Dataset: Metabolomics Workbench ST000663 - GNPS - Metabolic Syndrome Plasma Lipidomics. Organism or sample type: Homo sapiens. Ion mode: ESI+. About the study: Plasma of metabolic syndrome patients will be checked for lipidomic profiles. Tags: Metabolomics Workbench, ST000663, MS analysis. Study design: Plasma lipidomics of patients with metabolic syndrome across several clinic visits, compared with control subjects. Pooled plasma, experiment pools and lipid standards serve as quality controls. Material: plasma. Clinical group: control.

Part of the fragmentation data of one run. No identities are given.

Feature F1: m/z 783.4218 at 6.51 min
184.0732 : 100; 185.0745 : 10; 626.5128 : 4; 736.5869 : 7; 753.5891 : 4; 754.5793 : 6; 756.5385 : 4; 766.5791 : 17; 781.0732 : 5

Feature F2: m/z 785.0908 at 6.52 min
125.0004 : 6; 184.0737 : 100; 782.0645 : 4

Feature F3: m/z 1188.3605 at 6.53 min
184.0730 : 20; 734.5839 : 5; 735.5710 : 6; 742.5808 : 6; 758.5821 : 4; 759.5751 : 3; 766.5715 : 52; 767.5760 : 14; 772.5853 : 21; 773.5968 : 19; 774.5907 : 4; 784.5845 : 100; 785.5864 : 43; 786.5866 : 9; 792.5928 : 12; 796.5783 : 9; 797.5621 : 4; 797.5956 : 5; 807.6426 : 3; 808.5833 : 41; 809.6035 : 6; 810.6006 : 31; 811.6059 : 11; 1188.3527 : 31

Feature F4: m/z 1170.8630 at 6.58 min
184.0724 : 40; 731.6074 : 39; 734.5728 : 23; 735.5693 : 22; 735.5891 : 11; 742.5695 : 60; 743.5823 : 30; 758.5822 : 13; 760.5903 : 14; 766.5701 : 47; 767.5778 : 33; 768.5881 : 98; 769.5905 : 37; 772.5809 : 100; 773.5904 : 48; 784.5793 : 50; 784.6130 : 9; 785.5809 : 27; 792.5887 : 39; 793.5738 : 20; 796.5811 : 43; 797.5829 : 19; 808.5734 : 11; 810.5938 : 34; 810.6193 : 10; 811.5863 : 23; 811.6117 : 13; 813.6144 : 12

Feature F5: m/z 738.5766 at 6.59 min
86.1011 : 1; 104.1075 : 1; 184.0741 : 13; 185.0769 : 8; 186.0758 : 8; 187.0770 : 2; 187.0921 : 1; 188.0880 : 1; 553.5118 : 2; 597.5048 : 1; 597.5222 : 4; 597.5417 : 1; 734.5622 : 2; 738.5757 : 100

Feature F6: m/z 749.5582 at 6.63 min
184.0728 : 8; 279.2685 : 5; 364.2603 : 43; 365.2619 : 27; 385.2726 : 82; 386.2778 : 100; 508.2820 : 4; 509.2820 : 9; 607.5027 : 3; 608.5096 : 48; 731.5206 : 4; 747.1040 : 4

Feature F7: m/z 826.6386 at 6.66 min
184.0724 : 32; 185.0780 : 3; 766.6031 : 25; 768.5931 : 100; 799.6014 : 4; 809.5583 : 12

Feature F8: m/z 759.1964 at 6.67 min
184.0728 : 100; 185.0755 : 11

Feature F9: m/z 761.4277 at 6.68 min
124.9998 : 5; 184.0729 : 100; 185.0758 : 13; 759.1400 : 4

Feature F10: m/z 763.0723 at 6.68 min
125.0002 : 5; 184.0733 : 100; 185.0763 : 33; 186.0779 : 13; 760.1350 : 4

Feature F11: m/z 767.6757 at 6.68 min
184.0730 : 16; 625.5178 : 8; 626.5192 : 100

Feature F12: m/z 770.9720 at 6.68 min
184.0732 : 100; 185.0760 : 9; 186.0769 : 3; 760.5786 : 15; 761.5847 : 31; 762.5881 : 29; 763.5887 : 13

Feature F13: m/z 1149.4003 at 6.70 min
184.0729 : 12; 742.5706 : 9; 743.5636 : 3; 744.5848 : 81; 760.5814 : 100; 761.5894 : 28; 762.5851 : 4

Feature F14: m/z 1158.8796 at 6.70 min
184.0729 : 9; 760.5813 : 85; 761.5836 : 100; 762.5883 : 46; 763.5950 : 8; 794.6019 : 3; 795.6007 : 4

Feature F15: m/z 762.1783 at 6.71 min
124.9997 : 6; 184.0726 : 100; 185.0756 : 27; 759.1375 : 4

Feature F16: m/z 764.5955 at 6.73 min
184.0725 : 14; 185.0749 : 6; 186.0773 : 7; 187.0795 : 2; 579.5309 : 8; 623.4967 : 1; 760.5791 : 1; 761.5834 : 1; 764.5922 : 100

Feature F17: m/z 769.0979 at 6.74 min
124.9996 : 3; 184.0730 : 100; 627.5303 : 14; 760.5804 : 93

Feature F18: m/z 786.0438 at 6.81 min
184.0732 : 100; 185.0760 : 5

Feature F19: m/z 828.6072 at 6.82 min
184.0728 : 21; 496.3275 : 1; 503.3512 : 1; 786.5858 : 2; 810.5966 : 23; 811.5881 : 11; 811.6104 : 12; 812.6127 : 5; 812.6491 : 2; 828.6035 : 100

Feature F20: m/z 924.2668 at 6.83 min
221.0793 : 5; 281.0330 : 12; 281.0483 : 19; 299.0663 : 18; 341.0151 : 32; 355.0668 : 76; 371.0987 : 100; 429.0752 : 29; 429.1015 : 14; 445.1206 : 44; 810.6195 : 10; 836.6095 : 33; 889.2119 : 52; 924.2800 : 70

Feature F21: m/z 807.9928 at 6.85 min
184.0732 : 48; 185.0764 : 4; 786.5963 : 100; 787.5999 : 93

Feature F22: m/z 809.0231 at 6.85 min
184.0728 : 68; 185.0754 : 10; 186.0776 : 3; 625.5145 : 10; 749.4996 : 12; 786.5983 : 50; 787.5986 : 100; 788.6024 : 83; 789.6077 : 30

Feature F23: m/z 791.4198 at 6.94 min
86.0973 : 3; 125.0002 : 5; 184.0716 : 100; 185.0749 : 38; 186.0780 : 36; 605.5366 : 7; 606.5529 : 24; 747.4765 : 5; 756.5328 : 5; 760.5734 : 6; 774.5792 : 8; 774.5958 : 25; 775.6070 : 31; 776.0647 : 3; 776.6076 : 56; 777.6005 : 69; 778.6050 : 6; 786.6018 : 32; 786.6413 : 3; 787.6086 : 75; 788.6055 : 77; 789.6079 : 76

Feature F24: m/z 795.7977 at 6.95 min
184.0735 : 41; 185.0759 : 5; 786.5967 : 100; 787.6000 : 93

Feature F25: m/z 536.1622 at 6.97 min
147.0667 : 12; 149.0448 : 8; 221.0865 : 6; 223.0626 : 3; 265.0214 : 10; 281.0518 : 93; 299.0618 : 18; 326.9658 : 22; 341.0179 : 18; 344.9792 : 6; 359.0280 : 4; 415.0380 : 30; 503.1061 : 39; 519.1364 : 30; 536.1633 : 100

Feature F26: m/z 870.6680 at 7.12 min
184.0732 : 15; 812.6107 : 100

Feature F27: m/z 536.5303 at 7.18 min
73.0489 : 2; 135.1148 : 2; 147.0605 : 1; 221.0825 : 2; 252.2727 : 4; 253.2689 : 4; 264.2675 : 37; 264.2920 : 3; 265.2702 : 46; 265.2968 : 6; 266.2750 : 28; 270.2737 : 4; 281.0477 : 12; 281.0651 : 3; 283.2856 : 9; 326.9675 : 6; 415.0232 : 5; 503.1042 : 11; 518.4957 : 5; 518.5302 : 11; 536.5286 : 100

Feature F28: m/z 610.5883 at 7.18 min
59.0626 : 44; 221.0857 : 7; 264.2713 : 22; 311.2635 : 52; 312.2747 : 64; 313.2687 : 32; 338.2711 : 33; 338.2847 : 16; 339.2777 : 8; 355.0678 : 26; 575.4835 : 97; 575.5071 : 100

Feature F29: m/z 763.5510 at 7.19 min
184.0736 : 100; 185.0768 : 15

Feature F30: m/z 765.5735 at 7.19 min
184.0735 : 100; 185.0777 : 41; 186.0774 : 26; 187.0832 : 4; 387.2923 : 6; 388.2966 : 5; 580.5375 : 18; 763.1426 : 4; 763.5833 : 4; 763.6183 : 4

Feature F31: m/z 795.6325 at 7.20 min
184.0731 : 80; 185.0765 : 11; 653.5428 : 8; 654.5515 : 100

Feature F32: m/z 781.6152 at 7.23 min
184.0731 : 3; 185.0776 : 1; 390.3132 : 1; 484.3780 : 1; 558.5558 : 1; 598.5507 : 8; 601.5748 : 1; 612.5394 : 3; 638.5574 : 1; 639.5699 : 1; 640.5626 : 10; 640.5913 : 3; 722.4916 : 1; 722.5429 : 17; 779.0487 : 1; 781.6074 : 100

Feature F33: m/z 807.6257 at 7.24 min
184.0738 : 9; 185.0768 : 1; 504.3394 : 3; 579.5322 : 2; 605.5309 : 1; 624.5651 : 12; 666.5540 : 2; 720.5336 : 1; 748.5560 : 17; 759.5662 : 1; 785.6401 : 1; 786.6042 : 1; 789.6409 : 1; 790.6254 : 1; 796.6055 : 1; 797.6141 : 1; 801.6174 : 1; 807.6257 : 100

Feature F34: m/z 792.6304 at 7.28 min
184.0750 : 15; 185.0779 : 5; 186.0777 : 4; 187.0805 : 2; 605.5407 : 1; 607.5699 : 1; 651.5326 : 1; 651.5505 : 1; 734.6017 : 1; 788.6146 : 7; 792.6238 : 100

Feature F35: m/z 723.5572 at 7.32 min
579.5334 : 8; 580.5371 : 28; 581.5405 : 28; 582.5425 : 100; 723.5587 : 57

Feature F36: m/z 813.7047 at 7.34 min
184.0739 : 100; 185.0769 : 32; 186.0779 : 11; 795.6602 : 7; 811.0566 : 4

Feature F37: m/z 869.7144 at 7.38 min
184.0728 : 19; 782.5617 : 6; 811.6660 : 100; 869.7084 : 15

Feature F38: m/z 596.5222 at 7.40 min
299.2578 : 12; 325.2985 : 4; 337.2783 : 18; 339.2867 : 6; 561.4828 : 100; 561.5139 : 4

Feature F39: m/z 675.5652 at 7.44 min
59.0628 : 29; 184.0631 : 16; 184.0770 : 11; 224.0180 : 6; 546.2958 : 36; 675.5654 : 100

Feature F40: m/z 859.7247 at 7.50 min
184.0732 : 37; 185.0753 : 5; 654.5668 : 8; 676.5394 : 8; 676.5856 : 22; 676.6139 : 8; 758.5471 : 8; 772.6316 : 50; 799.6525 : 6; 800.5128 : 15; 800.5549 : 7; 800.6094 : 28; 800.6894 : 6; 801.6233 : 18; 801.6624 : 100; 801.6992 : 19; 801.7225 : 13; 814.6445 : 25; 815.6417 : 18; 829.6088 : 6; 859.7284 : 23

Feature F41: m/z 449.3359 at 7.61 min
59.0633 : 76; 162.9420 : 4; 410.3027 : 14; 419.3098 : 100

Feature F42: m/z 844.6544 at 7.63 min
184.0720 : 16; 659.5977 : 6; 785.5348 : 7; 786.5992 : 100

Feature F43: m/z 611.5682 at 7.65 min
221.0846 : 5; 266.9997 : 4; 281.0526 : 5; 282.0535 : 3; 311.2548 : 5; 312.2617 : 4; 313.2740 : 14; 314.2763 : 13; 337.2743 : 11; 338.2764 : 11; 339.2873 : 5; 340.2928 : 6; 355.0704 : 16; 356.0692 : 25; 401.9817 : 4; 575.5003 : 6; 576.5037 : 100; 594.5108 : 4

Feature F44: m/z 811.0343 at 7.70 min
184.0721 : 21; 626.5744 : 11; 627.5877 : 53; 750.5709 : 9; 750.5947 : 3; 751.5776 : 100

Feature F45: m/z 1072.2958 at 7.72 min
221.0895 : 1; 223.0596 : 1; 281.0509 : 5; 341.0136 : 5; 355.0704 : 21; 359.0280 : 1; 371.1011 : 14; 429.0882 : 7; 429.1086 : 2; 445.1125 : 8; 503.1017 : 8; 519.1462 : 2; 577.0833 : 2; 814.6706 : 4; 1021.2379 : 2; 1037.2323 : 5; 1037.2703 : 6; 1037.2959 : 4; 1072.2993 : 100

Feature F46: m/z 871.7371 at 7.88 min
184.0739 : 16; 813.6788 : 100; 871.7254 : 13

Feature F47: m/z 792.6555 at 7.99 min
184.0694 : 46; 185.0771 : 14; 262.2495 : 3; 264.2645 : 32; 313.2760 : 94; 339.2904 : 100; 577.4920 : 15; 577.5140 : 30; 577.5423 : 28; 614.6194 : 50; 734.5663 : 17; 790.1068 : 23

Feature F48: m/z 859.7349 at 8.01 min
184.0736 : 20; 801.6805 : 100

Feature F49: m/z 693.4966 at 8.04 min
295.1952 : 8; 321.2099 : 34; 339.2146 : 16; 377.2410 : 8; 633.4687 : 60; 693.4970 : 100

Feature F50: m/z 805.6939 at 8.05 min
184.0729 : 21; 185.0787 : 7; 186.0757 : 10; 187.0786 : 2; 306.2781 : 2; 413.2692 : 1; 414.2516 : 2; 414.2708 : 2; 415.2692 : 2; 600.5122 : 2; 619.5160 : 2; 622.4952 : 3; 622.5389 : 2; 746.4693 : 5; 786.6126 : 1; 788.5106 : 3; 805.6921 : 100

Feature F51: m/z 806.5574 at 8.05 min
184.0746 : 100; 359.2614 : 17; 387.2881 : 84; 420.3228 : 7; 420.3356 : 13; 601.5070 : 8; 665.5779 : 21; 788.5865 : 41
